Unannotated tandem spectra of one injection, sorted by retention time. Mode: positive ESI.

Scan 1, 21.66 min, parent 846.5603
309.277 : 53
844.580 : 68
846.566 : 1000

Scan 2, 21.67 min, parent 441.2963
315.155 : 144
441.297 : 1000

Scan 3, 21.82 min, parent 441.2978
315.158 : 67
441.298 : 1000

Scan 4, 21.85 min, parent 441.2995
315.157 : 64
441.298 : 1000

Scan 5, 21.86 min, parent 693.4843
692.441 : 27
693.483 : 1000
693.946 : 53

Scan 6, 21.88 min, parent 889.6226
889.621 : 1000

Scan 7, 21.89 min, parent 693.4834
691.504 : 27
693.483 : 1000

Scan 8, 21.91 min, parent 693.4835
309.282 : 19
693.483 : 1000

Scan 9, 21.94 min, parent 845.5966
214.086 : 44
226.951 : 70
229.110 : 54
843.684 : 149
845.595 : 1000

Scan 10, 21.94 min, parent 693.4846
311.294 : 28
691.502 : 26
693.484 : 1000

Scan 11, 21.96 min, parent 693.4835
311.295 : 22
691.504 : 22
693.482 : 1000

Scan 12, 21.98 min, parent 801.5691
226.951 : 50
731.508 : 157
745.641 : 67
801.568 : 1000

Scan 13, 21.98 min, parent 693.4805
70.065 : 18
691.503 : 22
693.483 : 1000

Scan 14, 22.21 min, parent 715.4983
713.517 : 69
715.497 : 1000

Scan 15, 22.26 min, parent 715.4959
713.517 : 126
715.496 : 1000

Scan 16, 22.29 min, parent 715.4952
713.515 : 187
715.497 : 1000

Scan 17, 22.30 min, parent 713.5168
311.294 : 147
713.516 : 1000

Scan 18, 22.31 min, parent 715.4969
713.517 : 130
715.497 : 1000

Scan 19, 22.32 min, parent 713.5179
309.279 : 102
311.294 : 111
713.517 : 1000

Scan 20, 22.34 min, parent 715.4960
311.298 : 20
713.519 : 51
715.497 : 1000

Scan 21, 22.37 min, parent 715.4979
713.517 : 27
715.496 : 1000

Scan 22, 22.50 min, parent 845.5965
214.087 : 83
229.110 : 162
230.115 : 73
842.679 : 116
843.684 : 370
845.595 : 1000

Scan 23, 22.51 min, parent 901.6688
271.144 : 55
899.737 : 115
901.667 : 1000

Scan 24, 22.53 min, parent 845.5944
214.086 : 86
229.110 : 118
230.114 : 92
233.076 : 58
242.117 : 58
268.133 : 53
282.149 : 47
643.428 : 61
842.679 : 79
843.683 : 273
845.596 : 1000

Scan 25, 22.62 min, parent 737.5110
226.951 : 91
737.511 : 1000

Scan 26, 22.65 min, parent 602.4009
226.952 : 43
265.963 : 86
602.401 : 1000

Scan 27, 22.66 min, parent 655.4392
654.430 : 59
654.932 : 44
655.440 : 1000

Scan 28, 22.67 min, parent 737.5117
226.953 : 33
737.511 : 1000

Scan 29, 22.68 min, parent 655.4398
654.434 : 67
654.937 : 63
655.440 : 1000

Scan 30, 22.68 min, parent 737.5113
737.512 : 1000

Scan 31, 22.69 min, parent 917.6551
917.657 : 1000

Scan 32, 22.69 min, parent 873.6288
873.629 : 1000

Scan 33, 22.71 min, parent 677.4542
420.216 : 49
646.428 : 39
677.453 : 1000

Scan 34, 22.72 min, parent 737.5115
737.511 : 1000

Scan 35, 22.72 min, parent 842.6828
81.070 : 55
203.094 : 123
214.087 : 395
215.090 : 71
216.102 : 45
227.095 : 39
228.103 : 70
229.110 : 467
230.115 : 88
240.102 : 43
241.111 : 48
242.118 : 219
254.118 : 78
268.134 : 65
269.141 : 118
282.150 : 134
296.165 : 70
297.170 : 55
842.681 : 1000

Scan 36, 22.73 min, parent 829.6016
829.601 : 1000

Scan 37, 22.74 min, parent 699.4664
90.977 : 70
226.951 : 152
362.925 : 120
420.216 : 141
699.465 : 1000

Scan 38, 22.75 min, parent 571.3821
571.382 : 1000

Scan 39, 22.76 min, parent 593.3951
593.395 : 1000

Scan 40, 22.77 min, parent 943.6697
226.951 : 44
943.669 : 1000

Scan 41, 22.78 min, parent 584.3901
584.390 : 1000

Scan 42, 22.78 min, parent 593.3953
562.376 : 31
593.395 : 1000

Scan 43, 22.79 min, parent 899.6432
271.143 : 46
899.641 : 1000

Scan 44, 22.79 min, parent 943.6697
90.977 : 63
401.939 : 42
702.473 : 46
943.670 : 1000

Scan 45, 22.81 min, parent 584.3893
226.952 : 16
584.390 : 1000

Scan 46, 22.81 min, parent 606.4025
90.977 : 18
129.987 : 18
226.951 : 28
227.200 : 15
265.963 : 81
606.403 : 1000

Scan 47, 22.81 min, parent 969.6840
969.684 : 1000

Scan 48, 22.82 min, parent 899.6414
271.144 : 79
899.643 : 1000

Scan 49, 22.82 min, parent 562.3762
561.397 : 59
562.377 : 1000

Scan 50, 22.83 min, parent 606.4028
90.977 : 18
129.987 : 15
226.952 : 32
227.201 : 10
265.963 : 58
606.402 : 1000

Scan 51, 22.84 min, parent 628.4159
628.416 : 1000
628.759 : 43

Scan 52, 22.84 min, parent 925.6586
120.081 : 18
226.952 : 13
242.117 : 16
296.164 : 27
925.658 : 1000

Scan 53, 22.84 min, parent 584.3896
584.390 : 1000

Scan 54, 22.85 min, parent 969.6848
702.471 : 27
969.684 : 1000

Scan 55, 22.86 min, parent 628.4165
227.201 : 13
628.417 : 1000

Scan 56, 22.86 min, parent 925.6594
226.951 : 12
242.117 : 14
296.166 : 23
925.659 : 1000

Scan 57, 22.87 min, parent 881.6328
676.457 : 24
881.633 : 1000

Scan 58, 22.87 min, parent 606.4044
85.998 : 22
90.977 : 34
129.988 : 36
226.952 : 76
265.963 : 138
606.402 : 1000

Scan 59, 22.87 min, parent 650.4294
227.200 : 17
650.428 : 1000

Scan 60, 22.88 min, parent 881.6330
676.456 : 12
881.632 : 1000

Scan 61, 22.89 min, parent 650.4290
227.202 : 19
242.926 : 14
650.430 : 1000

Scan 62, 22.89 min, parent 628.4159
628.415 : 1000
628.759 : 85

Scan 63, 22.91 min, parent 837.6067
90.977 : 58
158.964 : 18
226.952 : 84
362.926 : 48
420.216 : 28
430.913 : 40
702.470 : 125
703.476 : 55
704.476 : 20
837.606 : 1000

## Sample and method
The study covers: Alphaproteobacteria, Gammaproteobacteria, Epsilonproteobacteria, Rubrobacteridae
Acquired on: maXis
This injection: extract: acetone extract of biomass; method: C18 reversed phase, positive ESI, maXis QToF; material: bacterial cells
Project: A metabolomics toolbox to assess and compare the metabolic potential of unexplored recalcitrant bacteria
